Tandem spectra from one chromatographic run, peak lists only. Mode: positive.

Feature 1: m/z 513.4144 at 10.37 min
142.934 (7), 226.950 (10), 306.896 (10), 317.124 (7), 357.165 (8), 425.196 (7), 444.353 (7), 454.989 (8), 488.356 (7), 510.345 (11), 510.442 (7), 510.583 (11), 511.310 (10), 513.412 (100)

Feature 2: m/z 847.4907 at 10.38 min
226.952 (26), 299.079 (14), 558.643 (14), 569.327 (36), 583.251 (100), 584.256 (39), 595.211 (44), 596.222 (18), 618.510 (19), 784.519 (19), 814.480 (16), 843.508 (15), 844.518 (22), 845.528 (18)

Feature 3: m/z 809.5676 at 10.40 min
226.953 (12), 251.201 (18), 313.272 (23), 325.237 (12), 539.285 (20), 554.296 (13), 563.465 (36), 564.466 (16), 679.399 (27), 680.402 (15), 681.411 (16), 790.518 (14), 807.535 (24), 809.577 (100)

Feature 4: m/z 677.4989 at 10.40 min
131.070 (7), 216.138 (8), 226.949 (10), 317.229 (8), 336.263 (8), 430.972 (8), 439.196 (10), 591.375 (9), 616.325 (7), 637.386 (7), 662.402 (11), 662.738 (8), 675.377 (11), 677.494 (100)

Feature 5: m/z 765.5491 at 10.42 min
226.951 (9), 239.236 (4), 311.258 (4), 362.926 (3), 430.913 (4), 495.287 (6), 497.309 (8), 511.322 (3), 512.319 (4), 513.326 (3), 522.595 (3), 762.639 (3), 763.540 (4), 765.548 (100)

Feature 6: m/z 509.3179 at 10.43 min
171.068 (8), 184.890 (9), 226.946 (8), 263.866 (10), 284.297 (8), 308.902 (15), 405.275 (8), 423.169 (8), 438.232 (8), 506.259 (8), 507.241 (10), 507.323 (36), 507.798 (8), 509.313 (100)

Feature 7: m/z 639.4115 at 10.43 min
158.102 (11), 158.959 (10), 256.230 (12), 264.904 (13), 280.241 (11), 283.268 (14), 513.280 (11), 569.315 (12), 573.349 (10), 636.556 (20), 637.284 (10), 637.392 (13), 637.558 (16), 639.404 (100)

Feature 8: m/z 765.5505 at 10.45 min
226.951 (4), 312.258 (3), 313.270 (4), 362.928 (4), 430.907 (4), 430.950 (3), 495.291 (12), 496.305 (3), 497.308 (3), 498.324 (2), 500.391 (3), 511.322 (4), 763.516 (3), 765.544 (100)

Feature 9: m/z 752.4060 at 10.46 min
111.122 (7), 310.288 (6), 461.296 (6), 693.330 (9), 693.365 (7), 709.379 (100), 710.380 (46), 711.299 (6), 711.379 (51), 712.382 (21), 750.407 (9), 750.544 (6), 750.600 (11), 752.398 (10)

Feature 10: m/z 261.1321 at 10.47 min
136.008 (5), 164.910 (6), 180.982 (4), 187.062 (5), 213.166 (7), 242.141 (4), 254.300 (5), 259.080 (5), 259.109 (5), 259.183 (4), 259.292 (5), 261.131 (100)

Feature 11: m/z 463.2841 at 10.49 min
146.979 (56), 226.954 (100), 242.290 (49), 258.030 (43), 270.319 (51), 308.902 (57), 326.876 (44), 364.769 (43), 373.148 (45), 417.380 (44), 431.257 (46), 460.342 (51), 460.942 (57), 461.305 (56)

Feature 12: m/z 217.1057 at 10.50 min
115.968 (7), 146.082 (6), 215.095 (5), 215.120 (11), 217.104 (100)

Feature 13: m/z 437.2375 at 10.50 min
127.151 (9), 165.018 (7), 184.887 (11), 292.234 (7), 302.125 (8), 320.864 (20), 368.950 (8), 371.166 (16), 394.739 (7), 405.712 (8), 406.221 (10), 422.445 (7), 435.284 (9), 437.236 (100)

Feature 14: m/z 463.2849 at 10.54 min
149.024 (53), 171.065 (46), 222.142 (36), 226.950 (100), 288.139 (40), 338.159 (36), 352.792 (40), 385.755 (44), 395.190 (51), 399.168 (38), 419.311 (87), 421.795 (40), 459.213 (50), 460.412 (37)

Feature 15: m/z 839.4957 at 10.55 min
226.952 (15), 294.930 (4), 313.272 (5), 362.927 (7), 430.913 (10), 441.300 (4), 498.901 (5), 566.884 (23), 567.900 (5), 583.251 (12), 634.869 (6), 702.858 (9), 771.487 (4), 839.491 (100)

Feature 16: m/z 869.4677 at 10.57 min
226.951 (13), 270.987 (12), 430.917 (9), 443.094 (11), 455.320 (9), 583.256 (11), 584.262 (9), 655.278 (28), 739.335 (9), 851.463 (17), 865.506 (15), 866.510 (24), 867.517 (12), 869.467 (100)

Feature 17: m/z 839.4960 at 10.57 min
127.093 (11), 173.089 (11), 226.951 (30), 265.955 (13), 270.982 (12), 430.907 (13), 566.898 (11), 583.253 (47), 584.259 (20), 613.491 (10), 617.504 (16), 702.868 (13), 768.512 (10), 839.490 (100)

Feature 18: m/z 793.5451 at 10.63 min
109.030 (11), 145.057 (11), 226.953 (19), 321.844 (11), 441.292 (25), 524.530 (11), 537.292 (25), 539.324 (22), 660.801 (21), 711.460 (11), 728.460 (13), 791.464 (11), 791.547 (12), 793.543 (100)

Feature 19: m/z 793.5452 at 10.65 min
147.070 (8), 226.955 (16), 313.276 (11), 441.300 (25), 442.307 (22), 511.279 (8), 539.319 (23), 660.802 (9), 721.517 (9), 728.480 (11), 779.326 (8), 790.476 (9), 791.561 (22), 793.540 (100)

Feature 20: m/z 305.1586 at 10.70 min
94.068 (7), 164.905 (4), 201.919 (5), 207.122 (5), 273.136 (8), 287.203 (4), 303.107 (8), 305.157 (100)

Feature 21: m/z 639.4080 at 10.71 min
232.900 (10), 283.264 (17), 298.971 (9), 304.162 (11), 506.323 (9), 569.316 (13), 571.424 (10), 600.321 (11), 603.911 (13), 622.564 (10), 635.464 (11), 636.419 (12), 637.459 (15), 639.407 (100)

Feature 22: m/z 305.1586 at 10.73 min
91.051 (5), 127.021 (8), 197.017 (5), 221.128 (7), 262.871 (7), 303.103 (5), 303.183 (7), 305.156 (100)

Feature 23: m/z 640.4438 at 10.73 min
158.972 (13), 183.065 (12), 229.029 (14), 484.272 (11), 519.211 (15), 569.320 (19), 582.862 (12), 606.301 (11), 635.905 (12), 636.558 (12), 637.487 (11), 637.617 (11), 638.506 (21), 640.440 (100)

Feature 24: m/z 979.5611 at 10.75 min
226.954 (5), 441.297 (12), 442.304 (7), 657.345 (14), 911.571 (100), 912.571 (50), 913.568 (31), 914.585 (4), 979.569 (4)

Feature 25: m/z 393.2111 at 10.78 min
119.955 (5), 143.029 (5), 158.960 (5), 215.044 (6), 226.950 (5), 311.158 (7), 348.309 (7), 386.681 (5), 389.194 (5), 390.172 (8), 390.219 (5), 391.146 (5), 391.220 (6), 393.208 (100)

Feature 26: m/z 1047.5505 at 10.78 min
217.098 (6), 226.950 (12), 340.971 (6), 439.161 (7), 566.883 (6), 657.342 (9), 658.346 (10), 770.879 (6), 773.191 (6), 852.426 (6), 911.566 (100), 912.569 (48), 913.579 (23), 1044.604 (6)

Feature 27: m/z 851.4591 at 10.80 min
270.981 (9), 342.775 (11), 353.271 (9), 362.927 (18), 441.316 (14), 474.370 (10), 492.361 (10), 583.251 (37), 584.260 (22), 588.464 (13), 595.207 (15), 596.239 (10), 849.591 (15), 851.455 (100)

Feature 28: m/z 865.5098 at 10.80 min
226.955 (16), 270.982 (14), 313.180 (11), 430.903 (12), 583.258 (20), 584.265 (13), 739.321 (53), 740.332 (13), 797.507 (17), 843.516 (11), 861.576 (12), 862.551 (17), 863.644 (17), 865.510 (100)

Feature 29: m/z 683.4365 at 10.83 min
158.967 (14), 217.060 (11), 264.137 (10), 347.092 (11), 376.319 (10), 420.247 (12), 613.349 (15), 626.495 (12), 641.443 (10), 666.611 (10), 679.609 (10), 680.443 (13), 681.455 (15), 683.437 (100)

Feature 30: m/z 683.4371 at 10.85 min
180.987 (9), 214.115 (9), 219.212 (8), 226.951 (14), 265.981 (9), 362.922 (12), 591.582 (9), 616.537 (13), 648.869 (10), 650.437 (13), 680.445 (12), 680.502 (11), 681.455 (12), 683.433 (100)

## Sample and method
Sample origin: Cyanobacteria
MS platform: maXis
Preparation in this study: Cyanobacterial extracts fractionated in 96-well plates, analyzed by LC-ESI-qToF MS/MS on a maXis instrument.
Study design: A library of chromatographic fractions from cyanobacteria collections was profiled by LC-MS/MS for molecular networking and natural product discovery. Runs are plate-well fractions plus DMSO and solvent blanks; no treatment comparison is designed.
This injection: method: LC-ESI-qToF MS/MS, maXis
Study: Cyanobacteria
Accession: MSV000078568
